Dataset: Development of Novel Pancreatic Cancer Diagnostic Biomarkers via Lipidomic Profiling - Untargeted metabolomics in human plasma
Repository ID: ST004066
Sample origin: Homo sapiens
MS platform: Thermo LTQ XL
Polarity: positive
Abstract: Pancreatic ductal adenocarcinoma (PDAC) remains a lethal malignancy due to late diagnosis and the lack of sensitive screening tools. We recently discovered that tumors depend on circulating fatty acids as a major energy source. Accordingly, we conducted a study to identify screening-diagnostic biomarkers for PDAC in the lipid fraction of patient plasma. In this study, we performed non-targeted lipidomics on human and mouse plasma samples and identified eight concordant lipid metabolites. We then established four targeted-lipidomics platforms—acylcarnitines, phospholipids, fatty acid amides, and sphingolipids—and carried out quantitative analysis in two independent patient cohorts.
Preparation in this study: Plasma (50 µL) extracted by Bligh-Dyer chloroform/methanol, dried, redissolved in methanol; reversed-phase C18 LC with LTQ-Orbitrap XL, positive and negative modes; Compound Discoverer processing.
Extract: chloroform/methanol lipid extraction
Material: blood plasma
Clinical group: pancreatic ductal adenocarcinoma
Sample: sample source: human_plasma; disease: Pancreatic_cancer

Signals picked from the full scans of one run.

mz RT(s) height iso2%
83.046 17 7.4e5 -
83.046 47 6.3e5 -
83.046 52 6.5e5 -
121.122 61 5.6e7 -
260.193 62 7.3e5 -
121.122 63 5.6e7 -
279.218 65 1.2e7 -
203.052 66 7.5e6 -
258.213 66 6.6e6 -
80.947 66 1.5e6 -
557.429 66 1.8e6 -
281.171 67 2.7e6 -
83.046 68 1.0e7 -
118.086 69 2.4e6 -
301.140 69 1.2e7 -
90.976 71 4.3e6 -
219.026 71 3.6e6 -
158.963 71 3.2e6 -
226.951 71 2.3e6 -
106.950 71 2.2e6 -
302.143 71 1.9e6 -
174.937 71 1.4e6 -
317.114 72 4.7e6 -
242.924 73 2.0e6 -
132.101 77 4.7e6 -
157.083 77 2.4e6 -
166.086 77 1.9e6 -
279.207 77 1.5e6 -
205.075 82 1.6e6 -
145.017 82 1.4e6 -
121.122 87 5.0e7 -
103.111 87 2.3e7 -
163.132 87 4.7e6 -
229.140 87 4.7e6 -
185.114 87 2.4e6 -
207.158 88 4.9e6 -
224.185 88 1.9e6 -
359.202 90 2.6e6 -
391.229 90 2.0e6 -
241.154 97 2.9e6 -
